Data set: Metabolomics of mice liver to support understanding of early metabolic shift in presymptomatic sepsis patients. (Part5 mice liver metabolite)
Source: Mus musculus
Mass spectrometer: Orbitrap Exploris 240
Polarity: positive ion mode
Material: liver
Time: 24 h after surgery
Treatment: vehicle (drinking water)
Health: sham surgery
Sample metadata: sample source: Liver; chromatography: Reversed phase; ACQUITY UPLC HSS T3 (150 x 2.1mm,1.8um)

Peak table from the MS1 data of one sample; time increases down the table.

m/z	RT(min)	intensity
135.080	8.44	2.3e5
265.180	8.44	2.1e5
301.248	8.46	6.3e5
289.194	8.46	2.4e5
291.195	8.47	1.0e6
331.188	8.47	8.5e5
165.055	8.47	3.8e5
253.143	8.47	3.1e5
197.081	8.47	2.4e5
365.277	8.49	8.1e5
240.232	8.49	4.0e5
186.185	8.50	3.0e5
294.920	8.50	2.4e5
280.248	8.51	8.6e5
263.222	8.51	4.5e5
203.107	8.52	1.8e6
221.117	8.52	1.3e6
238.144	8.52	5.9e5
294.206	8.52	3.8e5
320.243	8.52	3.5e5
315.135	8.52	3.4e5
230.211	8.54	3.7e5
253.215	8.55	1.9e5
485.811	8.56	5.9e5
503.821	8.56	3.5e5
235.169	8.61	1.1e6
256.300	8.61	7.9e5
698.263	8.64	2.7e5
247.167	8.64	1.8e5
267.157	8.66	7.7e5
189.112	8.66	6.8e5
129.055	8.66	5.4e5
101.060	8.66	2.9e5
316.321	8.66	1.9e5
337.235	8.68	4.6e5
332.279	8.68	4.5e5
279.232	8.68	4.2e5
297.242	8.68	4.1e5
382.295	8.69	4.0e5
315.253	8.69	3.6e5
315.264	8.71	7.1e5
485.811	8.73	7.1e5
294.920	8.73	3.1e5
219.174	8.74	3.6e5
186.185	8.74	2.2e5
163.075	8.75	3.0e5
212.201	8.76	5.1e5
161.096	8.76	4.8e5
279.204	8.76	3.5e5
98.984	8.76	3.1e5
177.127	8.76	3.0e5
211.109	8.76	2.4e5
155.047	8.76	2.0e5
336.931	8.78	2.2e5
87.084	8.78	2.1e5
451.276	8.79	1.1e6
503.290	8.79	4.3e5
412.335	8.79	4.2e5
613.169	8.79	3.7e5
102.091	8.79	2.1e5
223.117	8.79	1.9e5
269.211	8.79	1.9e5
93.741	8.80	1.8e6
841.655	8.80	1.5e6
540.269	8.80	1.4e6
444.362	8.80	1.1e6
467.239	8.80	1.1e6
213.149	8.80	1.0e6
863.586	8.80	9.2e5
879.551	8.80	8.3e5
203.086	8.80	6.2e5
93.628	8.80	5.8e5
94.180	8.80	4.6e5
474.354	8.80	4.4e5
457.357	8.80	4.3e5
394.303	8.80	4.2e5
513.244	8.80	3.4e5
497.272	8.80	2.9e5
116.986	8.80	2.5e5
603.214	8.80	2.4e5
635.151	8.80	2.1e5
118.979	8.80	2.1e5
332.160	8.80	1.9e5
130.963	8.80	1.8e5
315.301	8.81	1.5e6
376.293	8.81	1.2e6
316.321	8.81	6.3e5
413.320	8.81	5.4e5
581.232	8.81	5.1e5
869.659	8.81	3.1e5
681.996	8.81	2.2e5
783.553	8.82	1.4e6
778.597	8.82	6.9e5
267.172	8.82	5.6e5
792.590	8.82	5.1e5
271.238	8.82	2.5e5
179.064	8.82	1.9e5
119.959	8.82	1.8e5
257.211	8.84	1.2e6
366.285	8.84	8.1e5
349.258	8.84	6.8e5
310.310	8.85	1.3e6
387.214	8.85	7.1e5
248.258	8.85	4.1e5
310.201	8.85	3.2e5
351.099	8.85	3.1e5
239.070	8.85	2.8e5
335.125	8.86	1.3e6
163.039	8.87	1.7e6
195.102	8.87	5.4e5
265.216	8.87	5.0e5
266.209	8.88	1.1e6
269.247	8.88	4.7e5
223.096	8.88	3.4e5
332.292	8.89	2.9e5
309.119	8.90	2.3e5
251.128	8.90	1.9e5
361.222	8.91	1.7e6
378.249	8.91	2.6e5
167.091	8.91	2.2e5
308.900	8.91	2.1e5
383.204	8.92	7.8e5
129.055	8.92	6.2e5
203.128	8.92	4.8e5
281.173	8.92	4.1e5
381.297	8.92	3.3e5
143.070	8.92	2.6e5
111.044	8.92	1.8e5
222.183	8.93	1.5e6
223.064	8.93	1.0e6
371.101	8.93	6.5e5
167.055	8.93	6.4e5
298.082	8.93	4.8e5
299.062	8.93	3.5e5
411.094	8.93	2.9e5
299.079	8.93	2.7e5
181.071	8.93	2.0e5
683.294	8.93	1.9e5
330.210	8.95	2.0e5
181.050	8.97	4.7e5
317.115	8.97	4.3e5
233.211	8.98	4.8e5
359.291	8.98	3.0e5
245.100	8.98	1.7e5
332.331	8.99	3.0e5
129.055	9.00	3.6e5
277.237	9.00	3.2e5
217.143	9.00	2.8e5
698.264	9.00	2.4e5
399.235	9.01	6.7e5
359.243	9.01	3.0e5
553.407	9.01	1.9e5
271.227	9.03	1.4e6
285.242	9.03	7.7e5
293.209	9.03	1.8e5
233.190	9.06	1.0e6
292.285	9.06	7.6e5
275.222	9.06	7.1e5
275.258	9.06	6.0e5
355.215	9.06	3.5e5
183.174	9.06	2.7e5
251.047	9.06	2.1e5
97.076	9.07	1.3e6
406.297	9.07	2.8e5
316.321	9.07	2.3e5
719.491	9.08	7.2e5
392.281	9.08	6.3e5
397.236	9.08	5.7e5
357.244	9.08	5.2e5
727.478	9.08	3.5e5
375.254	9.08	3.0e5
415.248	9.08	2.8e5
411.253	9.08	2.2e5
131.070	9.09	2.0e5
659.482	9.09	2.0e5
192.972	9.09	1.9e5
887.599	9.10	2.4e5
321.167	9.11	6.9e5
297.082	9.11	4.4e5
886.100	9.11	2.0e5
200.201	9.12	1.3e6
592.128	9.12	2.2e5
698.263	9.12	2.2e5
416.367	9.13	1.4e6
363.320	9.13	3.4e5
830.096	9.13	3.1e5
421.323	9.14	3.3e5
748.929	9.15	1.9e5
247.227	9.16	7.5e5
467.205	9.16	3.4e5
785.142	9.16	2.5e5
829.978	9.16	2.4e5
71.086	9.16	2.0e5
675.416	9.16	2.0e5
742.612	9.16	1.8e5
336.311	9.18	1.8e6
421.223	9.18	1.2e6
416.268	9.18	1.0e6
319.284	9.18	8.0e5
459.179	9.18	7.6e5
423.241	9.18	6.0e5
255.232	9.18	3.8e5
572.437	9.18	1.7e5
746.562	9.19	1.5e6
705.734	9.19	4.3e5
887.664	9.19	2.7e5
484.385	9.19	2.5e5
745.661	9.19	2.3e5
528.411	9.19	2.0e5
886.602	9.19	1.9e5
709.235	9.20	1.0e6
709.135	9.20	7.6e5
427.267	9.20	6.0e5
308.280	9.20	5.7e5
789.314	9.20	4.3e5
326.378	9.20	3.7e5
784.035	9.20	3.1e5
748.824	9.20	3.0e5
387.274	9.20	2.3e5
291.253	9.21	1.3e6
746.827	9.21	6.4e5
352.306	9.21	5.3e5
335.279	9.21	5.1e5
746.879	9.21	4.4e5
790.922	9.21	4.2e5
742.983	9.21	3.6e5
750.505	9.21	3.2e5
835.334	9.21	2.9e5
790.813	9.21	2.7e5
749.347	9.21	2.6e5
792.255	9.21	2.6e5
440.358	9.21	2.6e5
838.800	9.21	2.2e5
746.510	9.22	1.6e6
746.404	9.22	1.3e6
273.185	9.22	1.3e6
709.385	9.22	7.7e5
834.511	9.22	7.0e5
834.098	9.22	6.7e5
834.038	9.22	6.6e5
945.375	9.22	5.5e5
747.719	9.22	5.3e5
747.560	9.22	5.2e5
788.316	9.22	4.6e5
783.925	9.22	3.3e5
705.682	9.22	2.9e5
705.833	9.22	2.5e5
787.927	9.23	1.3e6
886.290	9.23	6.7e5
835.451	9.23	4.7e5
675.461	9.23	4.3e5
742.774	9.23	3.5e5
837.330	9.23	3.4e5
396.332	9.23	3.4e5
835.626	9.23	3.2e5
745.612	9.23	2.8e5
87.077	9.23	2.6e5
787.815	9.24	1.5e6
834.275	9.24	9.7e5
886.478	9.24	7.4e5
886.165	9.24	6.1e5
675.511	9.24	5.9e5
709.085	9.24	5.9e5
834.570	9.24	5.7e5
886.540	9.24	5.3e5
742.929	9.24	5.2e5
747.613	9.24	5.0e5
789.482	9.24	4.6e5
945.308	9.24	4.3e5
790.978	9.24	4.3e5
945.443	9.24	4.3e5
745.559	9.24	4.1e5
710.483	9.24	3.8e5
746.984	9.24	3.8e5
675.700	9.24	3.4e5
749.558	9.24	3.2e5
749.190	9.24	2.7e5
709.184	9.25	1.3e6
834.392	9.25	1.3e6
787.871	9.25	1.3e6
394.280	9.25	1.2e6
709.335	9.25	1.2e6
746.457	9.25	1.2e6
709.285	9.25	1.0e6
709.436	9.25	8.8e5
788.149	9.25	8.8e5
886.353	9.25	8.1e5
746.298	9.25	6.1e5
675.606	9.25	5.7e5
789.259	9.25	5.3e5
675.558	9.25	5.0e5
318.244	9.25	4.7e5
712.130	9.25	4.4e5
833.981	9.25	4.1e5
791.032	9.25	3.9e5
301.218	9.25	3.7e5
323.200	9.25	3.5e5
945.575	9.25	3.5e5
415.210	9.25	3.4e5
749.506	9.25	3.1e5
887.789	9.25	2.8e5
637.468	9.25	2.2e5
744.035	9.25	2.0e5
359.243	9.26	1.8e6
292.248	9.26	1.5e6
746.668	9.26	1.2e6
834.333	9.26	1.1e6
465.249	9.26	9.6e5
487.231	9.26	9.5e5
834.216	9.26	9.3e5
709.135	9.26	8.3e5
787.759	9.26	7.7e5
363.311	9.26	7.1e5
742.878	9.26	6.3e5
886.416	9.26	6.1e5
749.456	9.26	5.7e5
886.229	9.26	5.5e5
712.031	9.26	4.8e5
945.244	9.26	4.6e5
109.101	9.26	4.3e5
747.930	9.26	4.2e5
945.510	9.26	4.1e5
503.205	9.26	4.0e5
886.104	9.26	4.0e5
95.086	9.26	3.6e5
745.719	9.26	3.5e5
784.092	9.26	3.4e5
837.565	9.26	3.4e5
784.148	9.26	3.4e5
835.684	9.26	3.3e5
385.292	9.26	3.3e5
201.185	9.26	3.0e5
306.264	9.26	2.8e5
745.773	9.26	2.8e5
789.426	9.26	2.6e5
749.296	9.26	2.6e5
787.647	9.26	2.3e5
785.312	9.26	2.2e5
711.781	9.26	1.8e5
788.037	9.27	1.9e6
746.615	9.27	1.3e6
746.773	9.27	8.1e5
675.652	9.27	7.4e5
709.485	9.27	6.9e5
787.704	9.27	4.9e5
711.931	9.27	4.7e5
783.867	9.27	4.4e5
310.238	9.27	4.2e5
789.371	9.27	3.9e5
793.591	9.27	3.8e5
834.628	9.27	3.5e5
830.097	9.27	3.3e5
889.723	9.27	3.3e5
712.081	9.27	3.0e5
787.982	9.29	1.4e6
834.157	9.29	1.2e6
268.227	9.29	1.0e6
834.451	9.29	9.9e5
746.351	9.29	9.9e5
191.179	9.29	8.9e5
746.827	9.29	8.7e5
747.772	9.29	7.9e5
789.091	9.29	4.3e5
747.877	9.29	4.3e5
233.190	9.29	3.5e5
886.665	9.29	3.4e5
749.242	9.29	3.0e5
789.202	9.30	5.8e5
783.980	9.30	4.1e5
746.931	9.30	4.0e5
742.824	9.30	4.0e5
830.155	9.30	3.9e5
746.721	9.31	1.0e6
373.306	9.31	6.6e5
705.734	9.32	3.0e5
87.084	9.32	2.2e5
788.260	9.33	5.0e5
788.368	9.33	2.3e5
429.319	9.34	6.4e5
531.257	9.34	5.6e5
387.274	9.35	5.2e5
675.700	9.36	3.8e5
835.747	9.36	3.4e5
542.324	9.37	7.6e5
397.271	9.39	1.4e6
615.455	9.39	2.5e5
407.294	9.39	1.9e5
739.605	9.40	4.6e5
267.268	9.40	2.9e5
422.311	9.42	1.9e6
548.346	9.42	1.7e6
405.285	9.42	7.3e5
473.345	9.42	2.5e5
271.190	9.43	4.0e5
402.338	9.43	2.9e5
288.217	9.43	2.2e5
293.172	9.43	2.0e5
741.458	9.43	1.8e5
344.226	9.44	3.5e5
719.445	9.44	3.0e5
